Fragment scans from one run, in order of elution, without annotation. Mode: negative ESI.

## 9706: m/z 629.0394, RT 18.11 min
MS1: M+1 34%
Low abundance (up to 10%):
609.0402, 481.0077, 461.0037, 347.0106, 230.7434, 181.9865, 98.0269, 348.1314, 191.2459
Abundant (over 40%):
629.0397

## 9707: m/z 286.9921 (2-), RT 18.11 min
Low abundance (up to 10%):
219.0581, 236.9960, 226.9920, 246.9977, 216.9892, 305.0041, 238.9935, 60.5924
Less abundant (10 to 40%):
266.9832
Abundant (over 40%):
286.9928

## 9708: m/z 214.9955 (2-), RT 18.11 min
Low abundance (up to 10%):
126.8805, 122.8936, 128.9956
Less abundant (10 to 40%):
157.8628, 214.9940, 194.9874, 219.0682, 166.9922
Abundant (over 40%):
125.8724, 182.8594

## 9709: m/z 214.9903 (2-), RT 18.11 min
Low abundance (up to 10%):
122.8934, 159.0423, 126.8805
Less abundant (10 to 40%):
214.9934, 157.8629, 194.9872, 219.0627, 166.9925
Abundant (over 40%):
125.8725, 182.8596

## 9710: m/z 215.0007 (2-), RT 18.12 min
Low abundance (up to 10%):
126.8806, 159.0424, 122.8935, 128.9954
Less abundant (10 to 40%):
157.8625, 194.9875, 166.9918, 219.0466
Abundant (over 40%):
125.8724, 182.8592

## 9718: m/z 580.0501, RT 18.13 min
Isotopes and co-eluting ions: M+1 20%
Low abundance (up to 10%):
367.0359, 215.1170, 559.0344, 560.0424, 491.0479, 215.0852, 215.1503, 471.0300, 60.9437
Abundant (over 40%):
580.0502

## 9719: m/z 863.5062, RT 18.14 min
Less abundant (10 to 40%):
377.7527, 101.8637
Abundant (over 40%):
219.0601

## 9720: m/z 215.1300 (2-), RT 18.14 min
Low abundance (up to 10%):
219.0638, 166.9921, 126.8805, 215.1282, 122.8936, 128.9944
Less abundant (10 to 40%):
182.8595, 157.8625, 194.9874
Abundant (over 40%):
125.8724

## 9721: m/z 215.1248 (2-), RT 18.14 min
Low abundance (up to 10%):
166.9925, 126.8805, 215.1287, 186.8978, 122.8936, 159.0418
Less abundant (10 to 40%):
182.8589, 157.8627, 194.9871
Abundant (over 40%):
125.8725

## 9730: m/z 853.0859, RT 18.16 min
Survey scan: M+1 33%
Low abundance (up to 10%):
697.1889, 594.1621, 257.1317, 165.0019
Less abundant (10 to 40%):
213.0148, 701.8426, 60.9433
Abundant (over 40%):
853.0889

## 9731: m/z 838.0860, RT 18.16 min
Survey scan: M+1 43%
Less abundant (10 to 40%):
320.6831, 284.2675, 463.2306, 260.9224, 63.0641, 301.0573
Abundant (over 40%):
838.0863, 60.9447, 283.2649, 701.9708

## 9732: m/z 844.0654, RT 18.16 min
Less abundant (10 to 40%):
104.0665
Abundant (over 40%):
702.3840, 60.9467, 60.9433, 226.7462, 627.8474, 577.5084, 211.0449

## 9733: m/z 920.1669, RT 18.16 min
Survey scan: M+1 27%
Less abundant (10 to 40%):
920.1673, 573.5379, 76.0677, 471.4713
Abundant (over 40%):
216.9734

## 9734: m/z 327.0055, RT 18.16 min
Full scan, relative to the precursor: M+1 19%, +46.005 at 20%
Low abundance (up to 10%):
286.9908, 216.9537, 216.9792, 63.0156, 96.9904, 201.9505, 199.8496, 73.8887
Less abundant (10 to 40%):
307.0002
Abundant (over 40%):
327.0054

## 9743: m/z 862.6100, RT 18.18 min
Abundant (over 40%):
213.0160, 715.3059, 661.8871, 708.0583, 283.9271

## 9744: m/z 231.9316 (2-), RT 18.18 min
Less abundant (10 to 40%):
142.9434, 127.8695
Abundant (over 40%):
99.9248, 175.9414, 115.9198, 187.9417, 116.9278, 186.9342, 143.9514, 100.9326

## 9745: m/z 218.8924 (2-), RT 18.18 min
Less abundant (10 to 40%):
198.9817, 178.9928, 60.9444, 170.9869
Abundant (over 40%):
174.9894, 201.8350, 61.9873, 160.8417, 198.9996, 129.8667

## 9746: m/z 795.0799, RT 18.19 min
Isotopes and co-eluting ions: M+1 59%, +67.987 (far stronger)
Less abundant (10 to 40%):
257.1165, 191.2329, 288.8777
Abundant (over 40%):
795.0778, 60.9415

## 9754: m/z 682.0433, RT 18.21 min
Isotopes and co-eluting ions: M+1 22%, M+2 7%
Low abundance (up to 10%):
650.0507, 452.0388, 229.0100, 239.0119
Less abundant (10 to 40%):
213.0145, 143.0105, 215.8824, 215.9093
Abundant (over 40%):
453.0338, 682.0444

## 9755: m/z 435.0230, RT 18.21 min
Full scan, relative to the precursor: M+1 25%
Low abundance (up to 10%):
215.8880, 327.0060, 347.0121, 415.0179, 152.9953, 215.8529, 367.0179, 395.0085, 78.9578
Abundant (over 40%):
435.0231

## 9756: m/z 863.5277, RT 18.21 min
Low abundance (up to 10%):
172.9661, 650.6441, 99.9810, 70.0669
Less abundant (10 to 40%):
215.2222, 213.0137, 709.1247, 245.7931
Abundant (over 40%):
215.1958

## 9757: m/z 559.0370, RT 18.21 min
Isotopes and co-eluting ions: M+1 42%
Low abundance (up to 10%):
539.0258, 60.9456, 536.7945, 392.8741, 492.0168, 237.2854, 59.9444
Abundant (over 40%):
559.0358

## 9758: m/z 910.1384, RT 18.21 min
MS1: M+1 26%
Less abundant (10 to 40%):
160.9435, 287.2863
Abundant (over 40%):
301.7046, 702.8539, 671.1059, 733.6198, 464.3274, 613.3671, 482.6644, 241.1543

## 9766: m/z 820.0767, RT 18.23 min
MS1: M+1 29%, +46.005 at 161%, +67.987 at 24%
Low abundance (up to 10%):
269.2488, 242.0612, 317.0562, 58.9338, 58.0823
Less abundant (10 to 40%):
218.9392
Abundant (over 40%):
820.0776

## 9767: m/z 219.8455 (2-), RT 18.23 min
Low abundance (up to 10%):
160.8416, 201.8346, 129.8665, 202.8869, 159.8938, 184.8763, 201.8823, 143.8981, 158.8856
Abundant (over 40%):
219.8455

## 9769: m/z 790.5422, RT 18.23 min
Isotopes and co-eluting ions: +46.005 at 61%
Less abundant (10 to 40%):
476.6866, 215.7817, 222.8959, 111.1113
Abundant (over 40%):
217.2365, 255.2337, 217.2623, 327.2353

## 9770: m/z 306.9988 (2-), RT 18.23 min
Low abundance (up to 10%):
266.9883, 130.9827, 60.6615, 216.9885, 140.9941, 96.9591, 240.9913
Less abundant (10 to 40%):
286.9924, 217.2380
Abundant (over 40%):
306.9997

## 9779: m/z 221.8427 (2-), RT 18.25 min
Low abundance (up to 10%):
162.8386, 203.8311, 176.8360, 161.8934, 60.9448, 145.8982, 204.8836, 177.0343, 202.8867
Abundant (over 40%):
221.8425

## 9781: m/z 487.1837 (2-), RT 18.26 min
Low abundance (up to 10%):
95.8525, 496.6893, 173.0577, 352.9762
Less abundant (10 to 40%):
218.1250, 218.0994, 60.6239
Abundant (over 40%):
259.1074, 73.0398, 487.1839

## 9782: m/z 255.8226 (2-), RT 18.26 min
Low abundance (up to 10%):
112.9847
Abundant (over 40%):
219.8456

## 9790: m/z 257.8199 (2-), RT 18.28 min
Low abundance (up to 10%):
257.8206, 218.0640
Abundant (over 40%):
221.8425, 219.8454

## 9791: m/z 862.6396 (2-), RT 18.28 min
Less abundant (10 to 40%):
81.0838
Abundant (over 40%):
301.6565, 60.9453, 702.3449, 213.0157, 322.9471, 119.3115, 300.4582, 183.2193, 866.7625

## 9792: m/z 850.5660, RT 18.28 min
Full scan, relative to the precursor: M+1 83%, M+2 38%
Less abundant (10 to 40%):
666.7537, 419.1761, 404.1035, 730.2972, 81.8709, 122.9933
Abundant (over 40%):
218.9848, 255.2330

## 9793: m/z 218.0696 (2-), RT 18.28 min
Low abundance (up to 10%):
128.8774, 174.9896, 172.8678, 61.9873, 181.8967, 198.9814, 99.9250, 198.9998
Less abundant (10 to 40%):
159.8596
Abundant (over 40%):
127.8695

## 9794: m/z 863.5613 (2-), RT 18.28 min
Abundant (over 40%):
60.9421, 213.0144, 416.4875, 212.9502, 68.0182, 199.6054, 84.1517, 626.0894, 668.8962, 117.1526

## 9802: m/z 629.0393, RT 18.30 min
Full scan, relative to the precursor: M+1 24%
Low abundance (up to 10%):
609.0258, 416.0266, 501.0084, 504.2306, 418.9949, 169.9703, 143.9675, 180.9163
Abundant (over 40%):
629.0391

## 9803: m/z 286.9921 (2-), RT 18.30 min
Low abundance (up to 10%):
219.0746, 236.9955, 246.9991, 226.9923, 73.0398, 60.0816, 80.2768, 82.4502
Less abundant (10 to 40%):
266.9844
Abundant (over 40%):
286.9926

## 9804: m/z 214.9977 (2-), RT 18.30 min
Low abundance (up to 10%):
126.8805, 128.9954, 122.8935
Less abundant (10 to 40%):
182.8595, 214.9939, 157.8625, 194.9872, 219.0676, 166.9924
Abundant (over 40%):
125.8724

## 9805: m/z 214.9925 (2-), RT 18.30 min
Low abundance (up to 10%):
219.0547, 126.8802, 195.0060, 159.0422
Less abundant (10 to 40%):
182.8601, 214.9934, 157.8624, 194.9874, 166.9920
Abundant (over 40%):
125.8725

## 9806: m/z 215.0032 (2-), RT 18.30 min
Low abundance (up to 10%):
166.9926, 126.8807, 219.0617, 159.0426, 122.8935, 195.0061
Less abundant (10 to 40%):
157.8626, 182.8600, 194.9872
Abundant (over 40%):
125.8724

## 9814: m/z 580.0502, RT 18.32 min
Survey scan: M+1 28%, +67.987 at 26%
Low abundance (up to 10%):
367.0346, 559.0375, 560.0447, 491.0480, 60.9443, 116.9040, 55.9503, 157.0474, 233.2056
Abundant (over 40%):
580.0500

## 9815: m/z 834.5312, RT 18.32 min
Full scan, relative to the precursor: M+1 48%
Less abundant (10 to 40%):
78.9580, 770.1583, 419.2558, 544.5675, 774.7332, 64.9412, 674.9195
Abundant (over 40%):
283.2652, 219.0670, 152.9955

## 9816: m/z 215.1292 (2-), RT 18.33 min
Low abundance (up to 10%):
166.9925, 215.1285, 126.8802, 219.0731, 122.8935, 128.9951
Less abundant (10 to 40%):
157.8625, 182.8588, 194.9871
Abundant (over 40%):
125.8725

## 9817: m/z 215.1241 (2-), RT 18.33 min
Low abundance (up to 10%):
166.9920, 126.8801, 122.8934, 61.9873, 219.0443, 219.0694
Less abundant (10 to 40%):
157.8626, 182.8597, 194.9875
Abundant (over 40%):
125.8725

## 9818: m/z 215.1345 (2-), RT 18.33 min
Low abundance (up to 10%):
126.8805, 219.0471, 122.8932, 166.9922, 159.0422, 170.8702
Less abundant (10 to 40%):
157.8627, 182.8599, 194.9884
Abundant (over 40%):
125.8725

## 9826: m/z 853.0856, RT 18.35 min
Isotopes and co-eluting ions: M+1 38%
Low abundance (up to 10%):
111.0917, 665.7108, 569.6001, 639.9827, 217.2178, 138.1651
Less abundant (10 to 40%):
213.0147, 60.9440, 702.1947
Abundant (over 40%):
853.0889

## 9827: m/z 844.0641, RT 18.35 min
Abundant (over 40%):
702.2753, 60.9428, 60.9459, 844.0607, 359.2668, 453.3612

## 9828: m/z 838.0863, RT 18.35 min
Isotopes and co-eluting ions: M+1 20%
Less abundant (10 to 40%):
702.7186, 60.9453, 283.2662, 78.9579, 660.7180, 235.1023, 714.9391
Abundant (over 40%):
838.0877

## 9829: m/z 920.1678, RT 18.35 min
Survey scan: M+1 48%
Low abundance (up to 10%):
874.3940, 242.9252, 554.4559
Less abundant (10 to 40%):
920.1674, 215.0253
Abundant (over 40%):
215.0504

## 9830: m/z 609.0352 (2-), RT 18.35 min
Low abundance (up to 10%):
60.9281, 461.0024, 215.0135, 219.4008, 54.5499, 142.1799, 65.5060, 113.8928
Abundant (over 40%):
609.0323, 215.0385

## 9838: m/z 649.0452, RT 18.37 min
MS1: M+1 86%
Low abundance (up to 10%):
629.0442, 213.0141, 580.0472, 367.0194, 347.0141, 387.0252, 521.0167, 501.0102
Less abundant (10 to 40%):
435.0236
Abundant (over 40%):
649.0461

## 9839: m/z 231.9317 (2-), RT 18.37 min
Less abundant (10 to 40%):
127.8697, 100.9327, 142.9436
Abundant (over 40%):
99.9249, 175.9415, 187.9417, 115.9198, 116.9277, 186.9339, 143.9514

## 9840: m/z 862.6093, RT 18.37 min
Less abundant (10 to 40%):
100.9941, 236.2258
Abundant (over 40%):
301.7039, 60.9428, 701.4348, 213.0132, 60.9459

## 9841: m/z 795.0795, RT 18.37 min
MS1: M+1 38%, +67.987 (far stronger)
Less abundant (10 to 40%):
60.9431, 60.9465, 701.5459, 75.0226, 128.8299
Abundant (over 40%):
795.0865

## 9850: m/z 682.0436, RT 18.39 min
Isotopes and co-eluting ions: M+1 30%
Low abundance (up to 10%):
650.0525, 239.0123, 229.0094, 92.9950
Less abundant (10 to 40%):
213.0143, 143.0111, 215.9081, 215.8810
Abundant (over 40%):
453.0334, 682.0446

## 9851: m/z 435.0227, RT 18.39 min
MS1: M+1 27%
Low abundance (up to 10%):
215.8884, 327.0060, 415.0221, 152.9950, 347.0123, 395.0100, 215.8554, 367.0190, 78.9580
Abundant (over 40%):
435.0231

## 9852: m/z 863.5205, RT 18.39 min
Abundant (over 40%):
213.0147, 60.9427, 702.4679, 754.0400, 526.4677, 658.5604, 60.9394

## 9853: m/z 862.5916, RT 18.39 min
Low abundance (up to 10%):
159.1343, 510.1832
Less abundant (10 to 40%):
213.0153, 215.1837
Abundant (over 40%):
215.2087

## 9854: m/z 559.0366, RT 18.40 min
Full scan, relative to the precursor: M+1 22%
Low abundance (up to 10%):
519.0214, 215.2133, 471.0253, 186.8435, 334.2804, 506.1780, 551.6727, 99.9347
Less abundant (10 to 40%):
215.1878
Abundant (over 40%):
559.0360

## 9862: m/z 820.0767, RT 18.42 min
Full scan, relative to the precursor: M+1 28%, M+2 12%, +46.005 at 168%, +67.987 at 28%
Less abundant (10 to 40%):
218.9211, 170.0214, 298.3561
Abundant (over 40%):
820.0774, 218.9441

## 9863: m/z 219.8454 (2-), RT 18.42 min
Low abundance (up to 10%):
201.8350, 160.8416, 129.8666, 202.8866, 184.8759, 159.8943, 216.9617, 201.8825, 143.8981
Abundant (over 40%):
219.8455

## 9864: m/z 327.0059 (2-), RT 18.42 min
Low abundance (up to 10%):
286.9921, 217.2607, 217.2353, 60.6611, 60.6644, 240.9903, 321.3963, 101.6309
Less abundant (10 to 40%):
307.0002
Abundant (over 40%):
327.0053

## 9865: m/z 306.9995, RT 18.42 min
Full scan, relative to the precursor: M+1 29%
Low abundance (up to 10%):
266.9873, 60.9432, 301.7105, 214.9259, 95.9114, 85.8995
Less abundant (10 to 40%):
286.9922
Abundant (over 40%):
306.9995

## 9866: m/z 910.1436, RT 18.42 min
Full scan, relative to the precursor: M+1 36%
Abundant (over 40%):
702.7062, 910.1375, 702.5864, 170.9622, 588.1003, 74.0677

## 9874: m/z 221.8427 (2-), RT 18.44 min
Low abundance (up to 10%):
162.8387, 203.8317, 204.8845, 176.8364, 202.8875, 145.8985, 160.8856, 177.0342, 161.8943
Abundant (over 40%):
221.8426

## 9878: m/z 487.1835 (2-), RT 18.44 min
Low abundance (up to 10%):
212.6167, 455.1440, 61.6574, 151.1339
Less abundant (10 to 40%):
215.5190, 60.8086
Abundant (over 40%):
259.1065, 215.5456, 487.1864, 73.0398

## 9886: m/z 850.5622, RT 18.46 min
Less abundant (10 to 40%):
528.2472, 239.7384, 567.0144, 69.0782, 123.1090
Abundant (over 40%):
218.9722, 596.8011

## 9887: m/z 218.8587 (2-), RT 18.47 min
Less abundant (10 to 40%):
60.6225
Abundant (over 40%):
174.9896, 201.8348, 61.9872, 129.8662, 160.8414, 198.9820, 158.8926, 172.8826, 178.9922

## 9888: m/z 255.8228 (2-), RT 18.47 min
Low abundance (up to 10%):
112.9848, 217.8499
Abundant (over 40%):
219.8455

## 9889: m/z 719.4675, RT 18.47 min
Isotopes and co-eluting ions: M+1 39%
Less abundant (10 to 40%):
78.9581, 311.0080, 482.5364, 206.7561
Abundant (over 40%):
255.2341, 218.0734, 152.9956

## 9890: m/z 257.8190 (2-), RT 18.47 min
Low abundance (up to 10%):
257.8190, 218.0551
Abundant (over 40%):
221.8425, 219.8455

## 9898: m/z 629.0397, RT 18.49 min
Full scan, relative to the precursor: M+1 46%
Low abundance (up to 10%):
609.0350, 521.0176, 501.0182, 481.0067, 64.9810, 617.1378, 240.9421, 105.1127, 97.9503
Abundant (over 40%):
629.0393

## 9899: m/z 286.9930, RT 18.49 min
Low abundance (up to 10%):
219.0733, 236.9960, 219.0479, 246.9992, 130.1755, 151.9454, 231.0807
Less abundant (10 to 40%):
266.9844
Abundant (over 40%):
286.9930

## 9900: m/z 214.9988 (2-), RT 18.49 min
Low abundance (up to 10%):
219.0598, 126.8807, 122.8936, 159.0427, 128.9951
Less abundant (10 to 40%):
182.8596, 157.8624, 194.9875, 166.9920
Abundant (over 40%):
125.8724

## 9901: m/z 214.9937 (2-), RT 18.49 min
Low abundance (up to 10%):
166.9920, 122.8930, 126.8801, 159.0422, 219.0737
Less abundant (10 to 40%):
157.8625, 182.8592, 214.9934, 194.9870
Abundant (over 40%):
125.8724

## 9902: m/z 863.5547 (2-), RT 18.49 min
Abundant (over 40%):
60.9389, 213.0142, 702.1461, 833.9489, 178.0024, 619.7202, 202.8809

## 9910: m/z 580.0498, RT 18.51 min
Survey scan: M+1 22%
Low abundance (up to 10%):
367.0349, 218.9598, 491.0451, 559.0385, 560.0457, 540.0355, 471.0325, 548.5815, 279.0242
Abundant (over 40%):
580.0503

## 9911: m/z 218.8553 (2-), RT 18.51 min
Abundant (over 40%):
174.9893, 61.9873, 201.8347, 158.8923, 198.9998, 198.9816, 175.0371, 170.9870, 160.8416, 129.8668

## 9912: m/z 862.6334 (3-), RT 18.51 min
Less abundant (10 to 40%):
2253.6401, 2248.8127, 300.0481, 988.9136, 210.0244, 615.8903, 283.5529, 199.8926
Abundant (over 40%):
218.9589

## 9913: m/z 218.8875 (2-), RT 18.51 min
Less abundant (10 to 40%):
170.9873, 199.0005
Abundant (over 40%):
174.9891, 61.9872, 178.9915, 201.8351, 160.8418, 175.0374, 198.9816, 60.9444

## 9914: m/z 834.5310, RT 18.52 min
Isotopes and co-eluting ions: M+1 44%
Less abundant (10 to 40%):
60.9400, 701.5627, 78.9579, 419.2561, 193.7842, 196.8488, 472.4079, 226.9012
Abundant (over 40%):
283.2666, 152.9952

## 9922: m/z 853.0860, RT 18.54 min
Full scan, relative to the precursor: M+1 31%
Low abundance (up to 10%):
451.8613, 659.9755, 771.0433, 111.9016
Less abundant (10 to 40%):
60.9449, 213.0144, 701.8456
Abundant (over 40%):
853.0850

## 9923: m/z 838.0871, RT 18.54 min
Less abundant (10 to 40%):
60.9437, 696.4872, 790.6148, 256.9054, 607.2524
Abundant (over 40%):
838.0873, 702.2897

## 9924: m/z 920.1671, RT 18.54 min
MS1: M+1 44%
Less abundant (10 to 40%):
205.0479, 809.2347, 311.0789, 116.0799, 437.8885, 74.9711
Abundant (over 40%):
920.1656, 301.7101, 701.8900

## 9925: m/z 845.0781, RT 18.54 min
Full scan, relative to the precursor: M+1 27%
Abundant (over 40%):
845.0700, 221.8010, 226.8196, 536.8655, 118.0081

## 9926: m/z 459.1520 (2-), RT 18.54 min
Low abundance (up to 10%):
60.7838, 409.6018, 79.5383, 449.9450, 54.9719, 58.2360
Less abundant (10 to 40%):
459.1526
Abundant (over 40%):
245.0908, 215.7042

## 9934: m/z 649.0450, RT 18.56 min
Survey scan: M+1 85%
Low abundance (up to 10%):
213.0145, 60.9439, 629.0359, 580.0470, 387.0280, 367.0207, 393.3131, 434.0267
Less abundant (10 to 40%):
435.0237
Abundant (over 40%):
649.0462

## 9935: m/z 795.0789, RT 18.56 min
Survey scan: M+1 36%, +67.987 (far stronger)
Less abundant (10 to 40%):
213.0147, 581.6121, 577.0325
Abundant (over 40%):
795.0788

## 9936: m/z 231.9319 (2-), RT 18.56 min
Less abundant (10 to 40%):
100.9327
Abundant (over 40%):
175.9414, 99.9249, 115.9199, 127.8696, 187.9420, 143.9515, 116.9274, 186.9341, 216.7298

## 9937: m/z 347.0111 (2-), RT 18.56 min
Low abundance (up to 10%):
307.0002, 219.2784, 286.9920, 60.5857, 79.8354, 56.2083, 187.7093, 92.9104
Less abundant (10 to 40%):
327.0065
Abundant (over 40%):
347.0119

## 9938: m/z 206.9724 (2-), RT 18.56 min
Low abundance (up to 10%):
164.8952, 174.8607, 159.8596
Less abundant (10 to 40%):
206.9718, 127.8695, 125.8724, 163.8465, 162.8385
Abundant (over 40%):
162.9824, 118.9922

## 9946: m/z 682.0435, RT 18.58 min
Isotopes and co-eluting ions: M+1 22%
Low abundance (up to 10%):
60.9403, 239.0121, 650.0553, 229.0115, 60.9436, 60.9466
Less abundant (10 to 40%):
213.0146, 143.0113
Abundant (over 40%):
453.0338, 682.0432

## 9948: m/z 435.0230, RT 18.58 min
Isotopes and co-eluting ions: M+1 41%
Low abundance (up to 10%):
215.2055, 415.0209, 347.0113, 327.0063, 152.9950, 395.0089, 307.0004, 367.0182, 215.1842
Abundant (over 40%):
435.0232

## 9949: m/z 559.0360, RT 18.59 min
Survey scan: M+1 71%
Low abundance (up to 10%):
539.0306, 396.4579, 106.1447, 124.1189
Abundant (over 40%):
559.0364

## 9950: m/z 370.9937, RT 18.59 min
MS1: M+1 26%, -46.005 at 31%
Low abundance (up to 10%):
60.7116, 74.3086, 350.9860, 70.7271
Less abundant (10 to 40%):
216.4722, 216.4456
Abundant (over 40%):
370.9922

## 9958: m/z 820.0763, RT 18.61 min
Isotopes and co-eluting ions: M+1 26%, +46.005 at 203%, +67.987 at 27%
Less abundant (10 to 40%):
575.3884, 194.1859, 694.1315, 74.0520
Abundant (over 40%):
820.0817, 218.9394

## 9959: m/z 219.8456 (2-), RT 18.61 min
Low abundance (up to 10%):
201.8349, 129.8664, 160.8416, 202.8870, 184.8759, 159.8936, 201.8794, 161.8562, 166.8653
Abundant (over 40%):
219.8455

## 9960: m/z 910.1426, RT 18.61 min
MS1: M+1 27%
Less abundant (10 to 40%):
229.2339, 365.9592, 224.1746, 171.0518
Abundant (over 40%):
216.9875, 216.9614

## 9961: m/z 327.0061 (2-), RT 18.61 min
Low abundance (up to 10%):
286.9923, 216.9848, 216.9496, 301.6602, 60.6786, 186.4012, 96.9958, 61.8036
Less abundant (10 to 40%):
306.9999
Abundant (over 40%):
327.0054

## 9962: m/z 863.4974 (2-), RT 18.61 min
Abundant (over 40%):
60.9393, 702.0616, 91.7961, 357.1340, 517.5200, 624.7861, 335.0182, 72.2667

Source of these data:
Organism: Danio rerio
Mass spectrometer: Thermo Q Exactive HF-X Orbitrap
Sample: time: 4 weeks; material: muscle; method: reversed phase C18, positive/negative switching, lipidomics; genotype: tango2 mutant; chromatography: Reversed phase; ACQUITY UPLC BEH C18 (100 x 2.1mm,1.7um)
Dataset: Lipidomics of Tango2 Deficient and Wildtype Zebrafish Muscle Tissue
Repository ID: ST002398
